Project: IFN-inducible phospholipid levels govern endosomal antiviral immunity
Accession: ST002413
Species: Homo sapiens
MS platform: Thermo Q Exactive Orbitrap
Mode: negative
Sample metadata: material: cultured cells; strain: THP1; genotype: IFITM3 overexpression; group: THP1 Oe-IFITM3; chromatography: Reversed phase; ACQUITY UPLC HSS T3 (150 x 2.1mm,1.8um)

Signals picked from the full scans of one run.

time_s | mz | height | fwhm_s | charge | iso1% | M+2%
253 | 461.1839 | 1.6e4 | 4 | 1 | 36 | -
253 | 447.1679 | 1.0e4 | 3 | - | - | -
254 | 237.1504 | 8.4e3 | 57 | - | - | -
254 | 295.1386 | 1.3e4 | 33 | - | - | -
254 | 366.9952 | 5.8e3 | 4 | - | - | -
254 | 293.2138 | 5.1e3 | 11 | - | - | -
254 | 320.1915 | 4.5e3 | 3 | - | - | -
255 | 385.2614 | 6.8e3 | 6 | - | - | -
255 | 262.0968 | 6.0e3 | 4 | - | - | -
255 | 192.1109 | 4.6e3 | 20 | - | - | -
256 | 224.0281 | 5.8e4 | 3 | 1 | 7 | -
256 | 240.0593 | 2.8e4 | 3 | - | - | -
256 | 241.0574 | 2.3e4 | 3 | - | - | -
256 | 242.1850 | 4.8e3 | 12 | - | - | -
257 | 255.2199 | 6.0e3 | 43 | - | - | -
257 | 157.0979 | 5.0e3 | 15 | - | - | -
257 | 180.0666 | 4.6e3 | 8 | - | - | -
257 | 236.1049 | 4.5e3 | 12 | - | - | -
257 | 257.1768 | 9.8e3 | 6 | - | - | -
258 | 541.2888 | 6.1e3 | 5 | - | - | -
259 | 481.2676 | 3.0e4 | 5 | 1 | 27 | -
259 | 251.1335 | 1.6e4 | 2 | - | - | -
259 | 527.2732 | 7.5e3 | 7 | - | - | -
259 | 256.2009 | 4.8e3 | 45 | - | - | -
259 | 150.0668 | 2.3e4 | 7 | - | - | -
260 | 179.0825 | 5.3e3 | 36 | - | - | -
260 | 479.3035 | 1.3e4 | 3 | 1 | 41 | -
262 | 217.0763 | 5.2e3 | 11 | - | - | -
262 | 362.1661 | 8.0e3 | 3 | - | - | -
262 | 257.2133 | 6.3e3 | 14 | - | - | -
263 | 150.0667 | 1.7e4 | 2 | - | - | -
263 | 296.2244 | 1.3e4 | 54 | - | - | -
263 | 293.1804 | 8.7e3 | 3 | - | - | -
264 | 291.0088 | 5.7e3 | 15 | - | - | -
265 | 534.9867 | 1.3e4 | 2 | - | - | -
265 | 506.9916 | 1.0e4 | 2 | - | - | -
265 | 442.9951 | 6.4e3 | 2 | - | - | -
265 | 392.9783 | 5.9e3 | 3 | - | - | -
266 | 374.2464 | 6.6e3 | 3 | - | - | -
266 | 268.9433 | 4.3e3 | 42 | - | - | -
267 | 288.9489 | 4.4e3 | 15 | - | - | -
268 | 225.0083 | 5.1e3 | 2 | - | - | -
269 | 283.1386 | 1.8e4 | 36 | - | - | -
269 | 174.0018 | 6.3e3 | 39 | - | - | -
269 | 150.0668 | 2.1e4 | 9 | - | - | -
269 | 164.0826 | 1.7e4 | 26 | - | - | -
271 | 168.0024 | 1.1e4 | 77 | - | - | -
271 | 468.9721 | 8.5e3 | 3 | - | - | -
271 | 512.9623 | 6.6e3 | 3 | - | - | -
272 | 212.8499 | 4.7e3 | 36 | - | - | -
272 | 331.0013 | 4.6e3 | 18 | - | - | -
273 | 267.1978 | 2.0e4 | 4 | 1 | 16 | -
274 | 242.1849 | 5.1e3 | 8 | - | - | -
275 | 293.2137 | 1.4e4 | 4 | 1 | 22 | -
275 | 165.0918 | 6.3e3 | 6 | - | - | -
275 | 1380.9920 | 4.6e3 | 3 | - | - | -
276 | 467.2815 | 6.8e3 | 3 | - | - | -
276 | 384.9681 | 5.2e3 | 15 | - | - | -
276 | 481.2974 | 8.5e3 | 3 | - | - | -
276 | 359.0856 | 9.9e3 | 72 | - | - | -
278 | 211.1343 | 8.6e4 | 4 | 1 | 17 | -
278 | 167.1439 | 1.2e4 | 4 | - | - | -
279 | 255.1612 | 5.6e3 | 23 | - | - | -
280 | 150.0668 | 2.1e4 | 9 | - | - | -
280 | 223.0204 | 5.1e3 | 31 | - | - | -
280 | 731.3739 | 5.1e3 | 7 | - | - | -
281 | 246.9821 | 6.3e3 | 28 | - | - | -
282 | 365.2196 | 1.0e5 | 3 | 1 | 18 | -
282 | 319.2139 | 2.1e4 | 4 | - | - | -
282 | 313.1825 | 1.1e4 | 4 | - | - | -
282 | 1365.9769 | 4.5e3 | 4 | - | - | -
282 | 299.2604 | 4.5e3 | 55 | - | - | -
282 | 341.2824 | 1.6e4 | 3 | - | - | -
282 | 343.2981 | 6.1e3 | 3 | - | - | -
282 | 293.2500 | 5.1e3 | 33 | - | - | -
282 | 1165.9916 | 4.7e3 | 7 | - | - | -
282 | 232.9662 | 4.3e3 | 23 | - | - | -
282 | 295.2655 | 4.3e3 | 84 | - | - | -
283 | 171.0272 | 6.3e3 | 9 | - | - | -
283 | 211.9197 | 5.8e3 | 101 | - | - | -
283 | 315.1979 | 5.4e3 | 4 | - | - | -
284 | 289.0883 | 5.9e3 | 33 | - | - | -
284 | 297.1708 | 4.6e3 | 4 | - | - | -
285 | 397.1097 | 6.5e3 | 9 | - | - | -
285 | 297.1708 | 5.3e3 | 4 | - | - | -
286 | 473.2201 | 1.5e4 | 9 | 1 | 30 | -
286 | 225.0082 | 5.3e3 | 3 | - | - | -
287 | 307.1600 | 3.6e4 | 4 | 1 | 20 | -
287 | 297.1367 | 6.2e3 | 6 | - | - | -
287 | 399.2768 | 1.2e4 | 6 | - | - | -
287 | 313.2399 | 1.2e4 | 9 | - | - | -
288 | 191.0939 | 5.0e3 | 8 | - | - | -
288 | 351.2191 | 4.4e3 | 14 | - | - | -
289 | 183.1026 | 1.3e4 | 592 | - | - | -
289 | 297.1695 | 6.8e3 | 18 | - | - | -
289 | 235.1345 | 6.6e3 | 16 | - | - | -
289 | 271.1924 | 6.2e3 | 6 | - | - | -
289 | 158.9778 | 6.1e3 | 13 | - | - | -
289 | 153.0552 | 6.0e3 | 9 | - | - | -
289 | 256.2009 | 6.0e3 | 34 | - | - | -
